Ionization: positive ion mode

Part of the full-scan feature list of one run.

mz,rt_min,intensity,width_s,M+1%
117.961,14.98,1.3e1,3,-
145.956,14.98,3.3e1,8,-
520.493,14.98,3.2e1,3,-
284.914,14.98,3.0e1,10,-
538.543,14.98,2.9e1,7,-
100.958,14.98,1.9e1,4,-
528.333,14.98,1.4e1,6,-
554.556,14.99,1.8e1,4,-
1021.460,14.99,1.4e1,4,-
335.174,15.00,3.7e1,3,-
114.015,15.00,1.9e1,4,-
582.228,15.00,1.8e1,5,-
616.580,15.00,1.7e1,6,-
492.458,15.00,1.7e1,6,-
354.336,15.01,4.4e1,3,-
506.485,15.01,2.5e1,4,-
564.551,15.01,2.5e1,5,-
590.561,15.01,2.2e1,3,-
558.492,15.01,1.7e1,5,-
552.542,15.02,3.4e1,5,-
662.660,15.02,2.1e1,5,-
466.431,15.02,1.2e1,4,-
661.643,15.02,1.1e1,4,-
485.291,15.03,6.2e1,7,-
336.328,15.03,3.9e1,3,-
244.891,15.03,2.3e1,6,-
660.631,15.03,1.4e1,4,-
581.608,15.03,1.1e1,3,-
566.573,15.04,2.7e1,5,-
648.640,15.04,2.4e1,6,-
608.608,15.04,2.3e1,5,-
518.478,15.04,1.7e1,8,-
113.963,15.04,1.8e1,4,-
650.668,15.04,1.7e1,2,-
551.527,15.05,1.6e1,4,-
992.556,15.05,1.5e1,4,-
167.993,15.06,1.8e1,5,-
241.883,15.06,1.6e1,3,-
245.883,15.07,4.4e1,19,-
508.482,15.07,3.4e1,4,-
546.500,15.07,2.2e1,4,50
549.526,15.07,2.1e1,5,-
634.624,15.07,2.0e1,5,-
579.574,15.07,1.8e1,5,-
603.570,15.07,1.7e1,5,-
102.128,15.07,1.5e1,14,-
544.209,15.07,1.5e1,4,-
302.978,15.08,6.0e1,7,-
636.640,15.08,2.6e1,5,-
560.517,15.08,2.4e1,11,-
113.968,15.08,2.1e1,16,-
313.908,15.08,1.8e1,4,-
664.688,15.08,1.7e1,7,-
970.584,15.09,2.0e1,5,-
546.200,15.09,1.3e1,7,-
291.271,15.09,3.0e1,2,-
114.018,15.09,2.8e1,30,-
136.028,15.09,2.2e1,5,-
498.508,15.09,2.1e1,5,-
338.338,15.09,1.8e1,5,-
609.617,15.09,1.8e1,7,-
518.469,15.09,1.7e1,4,-
525.525,15.09,1.7e1,5,-
682.170,15.10,2.9e1,5,-
523.506,15.10,2.0e1,6,-
113.515,15.10,1.6e1,5,-
545.480,15.10,1.4e1,6,-
617.590,15.10,1.3e1,4,-
620.615,15.11,2.8e1,21,-
117.964,15.11,2.8e1,13,-
546.493,15.11,2.7e1,4,-
110.020,15.11,2.6e1,33,-
563.539,15.11,1.8e1,6,-
551.561,15.11,1.8e1,5,-
468.281,15.12,3.6e1,6,-
165.992,15.12,3.3e1,9,-
540.206,15.12,2.6e1,3,-
286.916,15.12,1.9e1,4,-
541.549,15.12,1.2e1,4,-
682.644,15.12,1.1e1,5,-
245.884,15.13,3.8e1,4,-
544.202,15.13,3.5e1,3,-
608.611,15.13,3.4e1,8,-
560.529,15.13,2.8e1,4,-
582.589,15.13,2.3e1,8,-
536.521,15.14,3.4e1,8,-
100.959,15.14,2.8e1,4,-
484.495,15.14,1.7e1,3,-
258.909,15.14,1.1e1,8,-
632.607,15.14,3.0e1,8,-
1025.482,15.14,2.2e1,4,-
596.623,15.14,2.0e1,4,-
683.153,15.14,1.9e1,3,-
109.520,15.14,1.3e1,3,-
969.576,15.15,5.6e1,7,42
223.993,15.15,4.1e1,13,-
574.531,15.15,2.5e1,3,-
538.192,15.15,2.4e1,4,-
674.656,15.15,2.0e1,7,-
642.136,15.15,2.0e1,8,-
270.106,15.15,1.5e1,4,-
100.012,15.16,6.7e1,47,-
101.509,15.16,4.7e1,42,-
101.962,15.16,1.9e1,5,-
490.441,15.16,1.3e1,6,-
534.505,15.17,3.8e1,4,-
604.583,15.17,3.1e1,11,-
508.483,15.17,2.8e1,3,-
292.619,15.17,1.9e1,3,-
584.235,15.17,1.6e1,5,-
1125.419,15.17,1.6e1,6,-
564.338,15.17,1.4e1,9,-
537.534,15.17,1.3e1,4,-
580.207,15.18,5.7e1,8,-
146.982,15.18,2.5e1,9,-
575.530,15.18,1.4e1,8,-
625.613,15.18,1.3e1,5,-
590.554,15.19,3.4e1,4,-
496.484,15.19,2.7e1,11,-
684.162,15.19,2.3e1,4,-
338.339,15.19,2.2e1,6,-
115.966,15.20,5.2e1,23,-
546.494,15.20,2.6e1,3,-
628.565,15.20,2.2e1,9,-
450.269,15.20,2.1e1,4,-
513.247,15.20,1.5e1,11,-
539.209,15.20,5.3e1,3,-
526.532,15.20,3.8e1,10,-
548.523,15.20,3.6e1,18,-
576.546,15.20,3.3e1,7,-
577.550,15.20,3.0e1,3,-
291.621,15.20,2.2e1,15,-
676.671,15.20,2.2e1,5,-
652.675,15.20,1.8e1,6,-
484.472,15.20,1.5e1,4,-
550.194,15.20,1.3e1,4,-
144.982,15.21,5.3e1,5,-
564.551,15.21,3.9e1,13,-
536.527,15.21,3.8e1,3,-
580.575,15.21,3.7e1,18,-
520.491,15.21,3.0e1,4,-
636.659,15.21,2.8e1,4,-
482.469,15.21,2.6e1,2,-
146.979,15.21,2.5e1,4,-
662.657,15.21,2.3e1,5,-
523.501,15.21,1.9e1,4,-
590.569,15.22,2.8e1,3,-
616.580,15.22,2.6e1,4,-
660.648,15.22,2.4e1,7,-
468.453,15.22,1.9e1,4,-
629.187,15.22,1.3e1,4,-
145.960,15.23,5.1e1,8,-
534.499,15.23,4.1e1,4,-
101.010,15.23,4.1e1,26,-
970.587,15.23,3.2e1,5,-
992.550,15.23,3.0e1,5,-
560.517,15.23,2.5e1,3,53
498.504,15.23,2.4e1,6,-
136.025,15.23,1.9e1,13,-
709.129,15.23,1.8e1,5,-
644.622,15.23,1.5e1,8,-
743.085,15.23,1.5e1,4,-
969.568,15.24,6.0e1,12,-
542.210,15.24,5.7e1,10,-
494.472,15.24,3.2e1,3,-
239.241,15.24,2.4e1,12,-
624.653,15.25,2.6e1,4,-
315.282,15.25,2.3e1,4,-
542.573,15.25,2.1e1,5,-
607.595,15.25,1.7e1,4,-
113.518,15.25,1.6e1,7,-
470.476,15.25,1.5e1,10,-
991.546,15.25,6.4e1,6,-
524.519,15.25,4.1e1,7,-
548.518,15.25,3.7e1,4,-
142.991,15.25,3.7e1,19,-
562.545,15.25,3.2e1,4,-
338.349,15.25,2.7e1,10,-
674.672,15.25,2.2e1,5,-
652.663,15.25,1.7e1,5,-
534.509,15.26,3.5e1,3,-
146.984,15.26,3.1e1,4,-
532.490,15.26,2.4e1,8,-
100.960,15.26,2.4e1,14,-
581.586,15.26,2.1e1,5,-
689.143,15.26,1.6e1,3,-
547.511,15.26,1.4e1,5,-
144.985,15.27,5.8e1,9,-
539.202,15.27,4.9e1,6,-
165.993,15.27,3.5e1,20,-
244.885,15.27,1.7e1,11,-
561.532,15.27,1.5e1,3,-
528.536,15.27,1.3e1,5,-
670.637,15.27,1.1e1,5,-
552.545,15.28,4.8e1,9,-
223.989,15.28,4.5e1,6,-
970.568,15.28,3.7e1,11,-
516.330,15.28,2.1e1,4,-
540.546,15.29,4.4e1,11,-
574.529,15.29,3.3e1,8,-
520.490,15.29,2.9e1,4,-
505.247,15.29,2.6e1,5,-
537.531,15.29,2.5e1,6,-
453.781,15.29,2.3e1,3,-
494.465,15.29,2.2e1,4,-
542.208,15.30,6.1e1,8,-
145.957,15.30,5.5e1,23,-
634.628,15.30,3.0e1,3,-
624.642,15.30,2.9e1,2,-
568.191,15.30,2.5e1,3,-
523.253,15.30,2.2e1,6,-
569.194,15.30,2.1e1,2,-
639.159,15.30,2.0e1,7,-
256.915,15.30,1.5e1,7,-
927.237,15.30,1.5e1,4,-
657.614,15.30,1.1e1,4,-
582.223,15.31,6.3e1,5,-
371.104,15.31,5.2e1,3,-
578.570,15.31,4.2e1,13,-
687.142,15.31,3.3e1,11,-
626.237,15.31,3.2e1,7,-
505.266,15.31,2.9e1,5,-
636.635,15.31,2.8e1,7,-
586.543,15.31,2.3e1,4,-
643.136,15.31,2.3e1,4,-
554.165,15.31,2.2e1,3,-
581.205,15.31,2.1e1,8,-
654.607,15.31,1.6e1,4,-
497.502,15.31,1.4e1,4,-
157.084,15.31,1.2e1,3,-
449.264,15.31,6.2e1,5,-
596.596,15.31,5.1e1,4,-
615.262,15.31,3.4e1,3,-
674.656,15.31,3.3e1,10,-
660.653,15.31,2.3e1,6,-
156.993,15.31,1.8e1,13,-
992.562,15.32,3.1e1,9,-
498.516,15.32,2.0e1,4,-
597.511,15.32,1.7e1,4,-
101.966,15.32,1.4e1,10,-
592.586,15.33,4.6e1,22,-
522.500,15.33,3.5e1,11,-
530.338,15.33,3.4e1,4,-
138.979,15.33,2.9e1,8,-
638.655,15.33,2.6e1,11,-
292.615,15.33,1.1e1,5,-
594.597,15.34,4.8e1,13,-
284.913,15.34,3.2e1,11,-
535.504,15.34,1.9e1,4,-
569.591,15.34,1.6e1,4,-
112.085,15.34,1.3e1,4,-
510.500,15.35,3.8e1,8,-
602.566,15.35,3.3e1,6,-
509.278,15.35,2.9e1,6,-
506.476,15.35,2.0e1,4,-
589.210,15.35,1.9e1,5,-
513.534,15.35,1.4e1,7,-
670.632,15.35,1.3e1,4,-
113.962,15.35,1.1e1,4,-
115.966,15.36,4.8e1,12,-
682.166,15.36,2.8e1,2,-
688.663,15.36,2.2e1,5,-
542.568,15.36,2.1e1,5,-
256.918,15.36,1.8e1,7,-
245.884,15.36,3.9e1,18,-
539.211,15.36,3.4e1,4,-
553.556,15.36,2.7e1,4,-
114.015,15.36,2.6e1,5,-
591.577,15.36,2.5e1,6,-
291.621,15.36,2.0e1,5,-
609.612,15.36,1.9e1,5,-
509.495,15.36,1.6e1,3,-
663.669,15.36,1.6e1,6,-
450.393,15.36,1.3e1,3,-
543.208,15.37,5.6e1,3,-
223.993,15.37,4.8e1,35,-
582.593,15.37,3.9e1,7,-
577.543,15.37,2.7e1,7,-
117.966,15.37,2.0e1,4,-
315.274,15.37,1.4e1,4,-
102.506,15.37,1.1e1,6,-
186.981,15.38,6.0e1,9,-
552.555,15.38,4.5e1,3,-
562.534,15.38,4.3e1,9,-
101.507,15.38,3.5e1,6,-
628.586,15.38,2.3e1,4,-
302.894,15.38,1.3e1,3,-
185.987,15.38,1.3e1,5,-
568.588,15.39,4.1e1,10,-
588.551,15.39,3.7e1,6,47
526.527,15.39,3.6e1,6,-
648.638,15.39,3.0e1,6,-
638.643,15.39,2.5e1,8,-
136.022,15.39,2.3e1,8,-
1027.495,15.39,1.5e1,5,-
137.971,15.39,1.4e1,5,-
468.446,15.40,1.7e1,5,-
587.540,15.40,1.6e1,4,-
1013.529,15.40,1.6e1,7,-
335.324,15.41,3.3e1,5,-
632.604,15.41,3.0e1,7,-
646.626,15.41,3.0e1,4,-
664.675,15.41,2.4e1,6,-
533.483,15.41,1.5e1,4,-
244.893,15.41,1.4e1,10,-
704.706,15.41,1.2e1,2,-
660.643,15.42,2.6e1,8,-
512.522,15.42,2.6e1,3,-
103.959,15.42,2.2e1,27,-
651.644,15.42,1.9e1,3,-
558.494,15.42,1.9e1,5,-
493.253,15.42,1.7e1,6,-
513.519,15.42,1.6e1,6,-
705.702,15.42,1.1e1,7,-
634.621,15.42,3.9e1,9,-
577.551,15.42,2.4e1,5,-
581.570,15.42,2.0e1,3,-
709.140,15.42,1.9e1,4,-
484.493,15.42,1.5e1,4,-
304.973,15.42,1.2e1,5,-
568.568,15.43,3.4e1,5,-
142.987,15.43,2.8e1,5,-
480.460,15.43,2.1e1,6,-
102.129,15.43,2.0e1,4,-
678.680,15.43,2.0e1,3,-
486.509,15.43,1.2e1,5,-
507.483,15.43,1.1e1,3,-
141.986,15.44,6.2e1,5,-
540.552,15.44,4.4e1,6,-
648.653,15.44,3.7e1,5,-
582.234,15.44,2.8e1,6,-
601.556,15.44,1.9e1,4,-
286.916,15.44,1.7e1,6,-
683.153,15.44,1.2e1,8,-
580.576,15.45,4.4e1,5,-
302.978,15.45,4.2e1,4,-
662.646,15.45,3.0e1,6,-
542.225,15.45,2.7e1,3,-
563.535,15.45,2.5e1,7,-
527.545,15.45,1.7e1,4,-
183.964,15.45,1.3e1,6,-
102.511,15.45,1.2e1,7,-
687.665,15.45,1.2e1,7,-
580.582,15.46,4.2e1,8,-
338.340,15.46,3.5e1,3,-
560.518,15.46,3.4e1,5,-
641.131,15.46,2.7e1,6,-
136.026,15.46,2.1e1,6,-
538.204,15.46,1.5e1,6,-
700.681,15.46,1.4e1,5,-
113.516,15.46,1.2e1,5,-
596.613,15.47,3.5e1,9,-
616.576,15.47,3.3e1,4,-
551.540,15.47,2.9e1,7,-
532.493,15.47,2.4e1,5,-
682.638,15.47,1.6e1,6,-
140.997,15.47,6.2e1,7,-
594.598,15.47,4.1e1,3,57
648.639,15.47,3.7e1,6,-
138.982,15.47,2.4e1,6,-
575.542,15.47,1.6e1,2,-
610.630,15.48,3.9e1,4,-
646.618,15.48,3.7e1,6,-
618.605,15.48,2.9e1,5,-
508.485,15.48,2.6e1,2,-
518.469,15.48,1.7e1,5,-
665.687,15.48,1.5e1,4,-
573.510,15.48,1.5e1,10,-
642.141,15.48,1.3e1,6,-
667.681,15.48,1.2e1,5,-
182.965,15.49,6.4e1,9,-
314.283,15.49,5.7e1,12,-
186.984,15.49,4.6e1,36,-
607.597,15.49,3.1e1,12,-
544.187,15.49,1.4e1,5,-
137.964,15.49,1.1e1,5,-
334.314,15.50,7.1e1,4,-
614.567,15.50,2.5e1,8,-
688.676,15.50,2.2e1,5,-
684.141,15.50,1.7e1,5,-
677.667,15.50,1.3e1,3,-
566.570,15.51,5.8e1,9,-
576.548,15.51,5.5e1,12,-
551.531,15.51,2.9e1,3,-
680.701,15.51,2.2e1,6,-
511.499,15.51,1.9e1,7,-
738.698,15.51,1.1e1,5,-
564.551,15.52,6.1e1,18,-
101.012,15.52,3.1e1,6,-
580.220,15.52,2.8e1,3,-
520.484,15.52,2.6e1,13,-
558.511,15.52,2.4e1,7,-
113.520,15.52,1.2e1,6,-
563.527,15.53,2.6e1,3,-
586.540,15.53,2.3e1,9,-
528.550,15.53,1.4e1,5,-
141.986,15.53,5.9e1,4,-
494.474,15.53,3.2e1,15,-
663.662,15.53,2.4e1,10,-
453.795,15.53,1.8e1,5,-
